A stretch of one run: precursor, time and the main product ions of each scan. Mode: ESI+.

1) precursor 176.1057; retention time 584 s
strong (>30%): 176.1056 135.0791 134.0713 82.0531
medium (5-30%): 161.0819 153.0895 136.0845 120.0557 108.0685 95.0608 94.0530 93.0452
weak (<5%): 160.0866 150.1025 149.0943 149.0821 148.0867 137.0944 137.0820 136.0740 122.0714 119.0606 110.0715 109.0768 109.0399 108.0569 107.0607 97.0766 96.0687 83.0609 83.0564 81.0453

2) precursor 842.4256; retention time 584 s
strong (>30%): 103.0757
medium (5-30%): 299.0613 239.0948 237.0790 167.0553 147.1015 147.0471 91.0579 89.0602
weak (<5%): 842.4225 447.3476 355.0690 311.0972 300.0615 285.0095 281.1104 255.0903 251.1122 249.0793 240.0956 235.0993 225.0428 221.0878 207.0865 195.0502 191.0732 181.0708 159.1015 149.0469 148.1070 133.0877 117.0926 115.0770 104.0803 95.0173 87.0445

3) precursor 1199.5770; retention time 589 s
strong (>30%): 1199.5709 103.0757
medium (5-30%): 147.1035 104.0803
weak (<5%): 506.3327 447.3528 420.0039 354.7065 299.0634 297.0493 237.0808 225.0458 177.1138 148.1063 147.0493 133.0872 117.0923 112.0878 95.0171 91.0585 89.0610 87.0453 85.0772

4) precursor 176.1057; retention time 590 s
strong (>30%): 176.1057 135.0791 134.0713 82.0531
medium (5-30%): 161.0820 153.0895 136.0851 136.0740 120.0557 108.0685 95.0608 94.0530 93.0452
weak (<5%): 160.0866 150.1024 149.0941 149.0820 148.0867 137.0943 137.0820 122.0715 119.0606 111.0794 110.0715 109.0768 109.0399 108.0568 107.0606 97.0765 96.0686 96.0449 86.0242 83.0609 83.0563 81.0453

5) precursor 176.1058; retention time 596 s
strong (>30%): 176.1056 135.0790 134.0713 82.0531
medium (5-30%): 161.0819 153.0895 136.0852 136.0740 120.0557 108.0684 95.0608 94.0530 93.0451
weak (<5%): 160.0866 150.1023 149.0942 149.0821 148.0867 137.0943 137.0819 122.0714 119.0604 111.0916 111.0795 110.0715 109.0768 109.0399 108.0567 107.0607 97.0765 96.0686 96.0449 86.0240 83.0609 83.0563 81.0452

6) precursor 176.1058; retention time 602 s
strong (>30%): 176.1056 135.0790 134.0713 82.0531
medium (5-30%): 161.0819 153.0894 136.0849 120.0557 108.0685 95.0608 94.0530 93.0451
weak (<5%): 160.0865 150.1023 149.0942 149.0821 148.0866 137.0943 137.0820 136.0740 122.0714 111.0795 110.0715 109.0769 109.0398 108.0568 107.0607 97.0765 96.0686 96.0447 83.0609 83.0563 81.0452

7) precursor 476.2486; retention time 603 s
strong (>30%): 433.2062 155.0702
medium (5-30%): 434.2179 389.1884 217.1104 173.0832 156.0756 111.0457
weak (<5%): 239.0788 160.0546 129.0553 85.0775 83.0505

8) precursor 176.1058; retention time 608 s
strong (>30%): 176.1057 135.0790 134.0713 82.0531
medium (5-30%): 161.0820 153.0895 136.0855 136.0742 120.0557 108.0685 95.0608 94.0530 93.0452
weak (<5%): 160.0865 150.1026 149.0941 149.0822 148.0867 137.0944 137.0820 122.0714 121.0762 119.0605 111.0794 110.0715 109.0768 109.0399 108.0566 107.0606 97.0765 96.0687 96.0562 86.0242 83.0609 83.0564 81.0453

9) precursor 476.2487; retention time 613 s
strong (>30%): 433.2064 155.0701
medium (5-30%): 434.2170 389.1865 217.1102 173.0833 111.0457
weak (<5%): 199.0999 192.1280 156.0750 129.0555 110.0724

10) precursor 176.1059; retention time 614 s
strong (>30%): 176.1056 135.0790 134.0713 82.0531
medium (5-30%): 161.0819 153.0895 136.0854 136.0741 120.0557 108.0684 95.0608 94.0530 93.0452
weak (<5%): 160.0865 150.1023 149.0942 149.0822 148.0867 137.0944 137.0820 126.0421 122.0714 121.0761 111.0795 110.0715 109.0769 109.0399 108.0567 107.0606 97.0765 96.0687 96.0448 86.0241 83.0609 83.0563 81.0453

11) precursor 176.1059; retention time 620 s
strong (>30%): 176.1056 135.0790 134.0712 82.0531
medium (5-30%): 161.0819 153.0894 136.0854 136.0741 120.0557 108.0685 95.0608 94.0530 93.0451
weak (<5%): 160.0863 150.1022 149.0942 149.0821 148.0866 137.0945 137.0820 122.0714 119.0605 111.0795 110.0715 109.0768 109.0398 108.0568 107.0607 97.0764 96.0687 86.0241 83.0609 83.0563 81.0452

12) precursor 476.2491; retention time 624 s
strong (>30%): 433.2065 155.0703
medium (5-30%): 434.2187 389.1888 217.1078 173.0833 111.0447
weak (<5%): 434.1655 176.0021 174.1075 127.0769 112.0879 100.0324 90.9777 85.0769 83.0502

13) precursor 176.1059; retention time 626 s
strong (>30%): 176.1056 135.0791 134.0713 82.0531
medium (5-30%): 161.0820 153.0895 136.0846 120.0557 108.0685 95.0608 94.0530 93.0452
weak (<5%): 160.0865 150.1024 149.0942 149.0822 148.0868 137.0944 137.0820 136.0741 122.0714 111.0793 110.0716 109.0770 109.0399 108.0571 107.0606 97.0766 96.0687 96.0448 86.0241 83.0609 83.0563 81.0452

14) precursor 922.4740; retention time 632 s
strong (>30%): 103.0757
medium (5-30%): 299.0611 225.0464 147.1015 147.0491 133.0862 104.0791 91.0578 89.0602
weak (<5%): 447.3559 359.0276 344.9840 319.1776 309.2839 300.0652 285.0147 255.2324 239.0974 237.0787 227.2035 227.0249 207.0892 195.0531 191.0760 189.0969 181.0728 167.0576 148.1064 117.0928 107.0537 95.0173 87.0454

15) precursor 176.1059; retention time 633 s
strong (>30%): 176.1056 135.0790 134.0712 82.0531
medium (5-30%): 161.0819 153.0895 136.0851 136.0740 120.0557 108.0684 95.0608 94.0530 93.0451
weak (<5%): 160.0866 150.1024 149.0943 149.0821 148.0867 137.0944 137.0820 122.0714 119.0605 111.0794 110.0715 109.0768 109.0399 108.0567 107.0606 97.0765 96.0686 96.0448 83.0609 83.0563 81.0452

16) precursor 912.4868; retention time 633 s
strong (>30%): 103.0757
medium (5-30%): 225.0425 147.1035 147.0475 95.0173 89.0602
weak (<5%): 879.9413 539.3096 447.3538 407.2285 363.2020 359.0353 319.1761 299.0673 285.0122 253.1677 227.0239 195.0525 191.0750 189.0958 177.1133 167.0574 145.0689 133.0876 117.0926 104.0802 91.0588 87.0454 83.0615

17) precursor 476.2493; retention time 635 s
strong (>30%): 433.2063 155.0701
medium (5-30%): 434.2183 389.1880 217.1073 173.0809 111.0453
weak (<5%): 375.1909 309.0527 273.1427 261.1366 187.9392 156.0760 136.0773 129.0556 110.9633 87.9061 83.0502

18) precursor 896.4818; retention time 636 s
strong (>30%): 103.0757
medium (5-30%): 225.0465 147.1015 147.0471 133.0877 104.0803 95.0173 91.0579 89.0601
weak (<5%): 539.3116 495.2862 451.2573 447.3546 419.0016 407.2302 359.0320 344.9809 299.0625 285.0135 227.0232 195.0533 191.0759 181.0718 177.1144 169.0363 167.0566 145.0698 117.0927 87.0445

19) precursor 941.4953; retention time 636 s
strong (>30%): 103.0757
medium (5-30%): 309.2787 147.1035 147.0491 133.0877 104.0803 89.0612
weak (<5%): 539.3154 495.2866 451.2581 447.3516 363.2036 319.1780 299.0660 291.2354 285.0134 275.1494 247.2079 227.0241 225.0465 195.0530 191.0757 177.1138 167.0571 148.1066 145.0691 117.0919 115.0766 95.0164 91.0587 87.0454

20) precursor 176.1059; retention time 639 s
strong (>30%): 176.1056 135.0790 134.0712 82.0531
medium (5-30%): 161.0819 153.0894 136.0852 136.0741 120.0557 108.0684 95.0608 94.0530 93.0452
weak (<5%): 160.0865 150.1023 149.0940 149.0822 148.0867 137.0944 137.0820 122.0714 111.0794 110.0716 109.0768 109.0398 108.0568 107.0607 97.0765 96.0687 96.0448 86.0241 83.0609 83.0563 81.0452

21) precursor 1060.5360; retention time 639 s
strong (>30%): 103.0757
medium (5-30%): 147.1015 147.0492 133.0878 104.0802 95.0174 89.0603
weak (<5%): 1011.7271 495.2831 451.2563 407.2300 363.2023 359.0297 319.1743 299.0650 285.0144 227.0253 225.0463 207.0893 203.2253 191.0753 189.0960 167.0570 148.1071 147.0384 117.0924 91.0586 87.0454 83.0616

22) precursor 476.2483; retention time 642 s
strong (>30%): 433.2065 155.0702
medium (5-30%): 434.2180 389.1874 217.1105 173.0833 156.0748 111.0458
weak (<5%): 374.4386 315.9285 282.8262 268.1289 261.1372 255.0607 229.1137 182.1086 129.0554 120.8974 111.0389 83.0502

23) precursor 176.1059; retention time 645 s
strong (>30%): 176.1056 135.0790 134.0712 82.0531
medium (5-30%): 161.0819 153.0895 137.0820 136.0854 136.0740 120.0557 108.0685 95.0608 94.0530 93.0451
weak (<5%): 160.0865 154.0967 150.1024 149.0943 149.0820 148.0868 137.0944 122.0714 119.0604 111.0794 110.0715 109.0768 109.0399 108.0568 107.0607 97.0765 96.0686 96.0450 86.0241 83.0609 83.0563 81.0452

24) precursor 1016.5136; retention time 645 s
strong (>30%): 103.0757
medium (5-30%): 1016.5065 225.0460 147.1014 104.0802 89.0602
weak (<5%): 1010.7325 967.4717 932.7854 873.8683 596.3985 539.3099 495.2863 451.2603 448.3541 447.3529 407.2312 363.2045 319.1745 300.0676 299.0662 285.0131 275.1492 227.0243 195.0521 177.1139 169.0358 167.0564 158.0972 148.1061 147.0478 145.0692 133.0871 117.0922 95.0173 87.0453

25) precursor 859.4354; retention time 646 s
strong (>30%): 103.0757
medium (5-30%): 147.1035 104.0802 95.0174 89.0611
weak (<5%): 846.4351 824.9169 539.3068 495.2849 459.2838 451.2572 447.3539 407.2314 363.2029 359.0353 319.1764 299.0645 275.1506 270.0310 225.0469 207.0885 181.0731 167.0570 160.0924 147.0489 133.0877 117.0917 115.0764 91.0584 87.0453 77.0065

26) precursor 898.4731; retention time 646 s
strong (>30%): 103.0757
medium (5-30%): 451.2593 363.2047 309.2836 147.1014 147.0494 104.0803 89.0602
weak (<5%): 893.9471 883.4462 883.2014 876.5941 875.4470 872.6481 865.1996 864.4291 539.3151 495.2885 447.3502 407.2312 319.1764 299.0662 285.0126 275.1497 227.0249 225.0452 195.0531 189.0952 167.0565 145.0695 133.0872 117.0927 115.0764 95.0172 91.0583 87.0449

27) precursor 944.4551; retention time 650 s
strong (>30%): 944.4598 226.9512 158.9640 103.0757 90.9772
medium (5-30%): 934.3350 927.9616 927.7249 919.6107 918.2908 912.4586 911.0677 909.6271 902.8542 901.6136 900.4434 897.6249 891.6564 884.6592 710.7820 495.2816 451.2597 437.1939 362.9321 301.2162 252.0160 184.8904 147.1030
weak (<5%): 224.2804 114.9646

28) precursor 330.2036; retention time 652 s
strong (>30%): 207.1239 165.1158 124.0886
medium (5-30%): 230.1436 208.1270 166.1173 166.0977 148.0868 125.0909 83.0618
weak (<5%): 314.0895 308.9018 272.1553 271.1697 239.2395 231.1463 231.1253 190.0989 189.1153 125.0721 95.0869

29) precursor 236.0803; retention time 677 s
strong (>30%): 236.0806 213.9225 155.0702
medium (5-30%): 231.9332 226.8973 219.9329 214.9265 214.0892 203.9416 201.9258 185.9307 183.9148 181.0410 169.9329 163.0279 113.9653 84.9603
weak (<5%): 229.0769 228.9095 214.0687 208.8855 193.0992 181.0637 179.1089 173.0821 159.0688 155.9760 131.9750 124.0474 115.9653 111.0454 99.9882 90.9776 87.0452 83.0867 83.0502

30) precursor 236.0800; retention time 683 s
strong (>30%): 213.9224
medium (5-30%): 236.0803 231.9369 226.8974 219.9331 214.9262 214.0887 203.9382 201.9224 183.9122 169.9352 163.0301 155.0700 113.9654 84.9612
weak (<5%): 229.0770 216.9348 214.9032 212.9666 212.9465 208.8853 193.0979 185.9306 181.0404 180.8900 173.0826 156.0755 155.9765 133.9765 131.9757 117.9994 111.0451 90.9775 87.0451 83.0867 83.0504

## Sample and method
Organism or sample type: Homo sapiens
Acquired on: Q Exactive
Preparation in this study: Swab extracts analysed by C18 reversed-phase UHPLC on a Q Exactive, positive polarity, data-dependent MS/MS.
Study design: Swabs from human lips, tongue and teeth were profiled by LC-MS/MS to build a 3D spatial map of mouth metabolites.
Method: C18 RP-UHPLC, Q Exactive, positive mode
Material: mouth swab
Dataset: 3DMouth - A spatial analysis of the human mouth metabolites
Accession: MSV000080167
